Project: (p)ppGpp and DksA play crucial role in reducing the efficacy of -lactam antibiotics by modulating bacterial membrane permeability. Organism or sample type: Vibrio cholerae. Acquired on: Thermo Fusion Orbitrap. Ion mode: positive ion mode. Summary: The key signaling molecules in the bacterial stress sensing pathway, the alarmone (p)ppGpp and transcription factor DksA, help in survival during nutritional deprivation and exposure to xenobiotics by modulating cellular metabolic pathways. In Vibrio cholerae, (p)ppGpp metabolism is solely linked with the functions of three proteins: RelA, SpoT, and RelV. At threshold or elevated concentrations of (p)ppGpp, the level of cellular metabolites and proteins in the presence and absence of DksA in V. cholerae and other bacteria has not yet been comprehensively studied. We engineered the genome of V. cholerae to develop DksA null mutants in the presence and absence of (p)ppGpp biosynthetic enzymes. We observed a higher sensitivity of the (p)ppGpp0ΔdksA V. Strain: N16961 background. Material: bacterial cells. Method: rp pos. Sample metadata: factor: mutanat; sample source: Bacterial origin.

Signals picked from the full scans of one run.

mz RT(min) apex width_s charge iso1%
377.738 11.59 1.9e5 11 2 41
547.472 11.59 1.3e5 28 1 43
378.747 11.59 1.3e5 11 2 43
736.512 11.59 5.5e4 16 1 65
717.468 11.59 5.3e4 44 - -
339.184 11.62 2.9e5 5 - -
101.096 11.62 1.7e5 67 1 8
740.520 11.62 1.5e5 11 1 38
591.496 11.62 9.1e4 14 1 44
741.468 11.62 7.9e4 16 1 38
586.541 11.62 7.5e4 14 1 36
769.499 11.62 7.1e4 11 - -
293.179 11.62 6.9e4 5 - -
228.232 11.65 1.1e5 9 - -
529.869 11.65 1.1e5 7 - -
552.414 11.65 7.6e4 9 - -
623.456 11.65 6.7e4 5 - -
716.523 11.68 7.2e6 19 1 42
718.538 11.68 3.8e6 18 1 42
695.007 11.68 2.1e5 7 2 83
575.503 11.68 1.5e5 27 1 43
623.536 11.68 1.2e5 12 1 38
710.505 11.68 8.9e4 7 2 60
700.026 11.68 7.3e4 7 2 95
719.487 11.68 7.3e4 27 - -
678.507 11.68 7.1e4 19 1 40
353.350 11.68 6.5e4 5 - -
874.159 11.68 5.8e4 7 - -
687.521 11.68 5.6e4 7 2 63
353.266 11.71 3.8e7 11 1 20
331.284 11.71 1.0e7 9 1 21
683.543 11.71 9.4e6 11 1 42
348.311 11.71 5.8e6 9 1 20
313.274 11.71 4.4e6 7 1 20
515.396 11.71 2.1e6 7 2 63
680.535 11.71 1.9e6 7 2 82
369.240 11.71 1.1e6 11 1 18
745.513 11.71 6.4e5 9 1 42
507.407 11.71 3.8e5 7 2 75
708.015 11.71 3.5e5 9 2 101
672.546 11.71 3.3e5 7 2 117
350.258 11.71 2.2e5 7 2 45
688.520 11.71 1.8e5 7 2 114
282.279 11.71 1.4e5 7 - -
523.382 11.71 1.4e5 7 2 70
634.444 11.71 1.2e5 16 1 33
239.237 11.71 1.1e5 7 - -
729.536 11.71 1.1e5 9 - -
730.539 11.71 8.7e4 11 1 35
351.510 11.71 8.2e4 7 - -
355.036 11.71 8.1e4 7 - -
271.263 11.71 7.0e4 9 - -
407.275 11.71 6.9e4 9 - -
415.237 11.74 2.1e6 12 1 22
391.284 11.74 5.0e5 11 1 24
399.259 11.74 4.1e5 11 1 24
413.266 11.74 4.0e5 11 1 24
431.209 11.74 2.1e5 11 1 22
743.543 11.74 1.7e5 9 1 59
439.203 11.74 7.2e4 11 - -
542.877 11.77 2.3e5 7 2 58
738.504 11.83 2.9e5 14 1 40
378.747 11.83 2.3e5 11 2 43
740.521 11.83 9.9e4 14 1 49
369.750 11.83 8.5e4 11 2 49
457.350 11.83 8.0e4 12 1 24
496.421 11.83 5.7e4 9 1 28
501.376 11.83 5.7e4 11 1 27
377.738 11.86 5.1e5 12 2 42
512.504 11.86 3.6e5 12 1 34
364.731 11.86 1.3e5 14 2 48
759.448 11.86 7.4e4 14 1 41
735.496 11.86 5.2e4 7 1 62
84.960 11.98 4.5e5 41 - -
101.003 11.98 7.8e4 39 - -
101.008 11.98 5.2e4 50 - -
116.986 12.01 1.2e6 37 1 3
149.012 12.01 5.1e5 34 1 3
134.997 12.01 4.9e5 39 1 3
297.240 12.01 3.7e5 69 1 19
133.035 12.01 2.5e5 50 1 3
301.169 12.01 1.5e5 39 1 15
102.970 12.01 1.2e5 37 - -
162.991 12.01 9.9e4 21 - -
140.953 12.01 6.7e4 37 - -
283.224 12.12 2.1e5 67 1 16
127.035 12.15 9.9e4 44 - -
155.030 12.15 9.4e4 35 - -
162.991 12.18 8.4e4 16 - -
164.984 12.39 5.5e4 94 - -
118.979 12.42 5.3e4 87 - -
198.985 12.48 5.3e4 23 - -
125.039 12.63 1.8e5 62 - -
153.034 12.63 7.3e4 34 - -
162.991 12.63 5.4e4 23 - -
181.029 12.66 5.8e4 55 - -
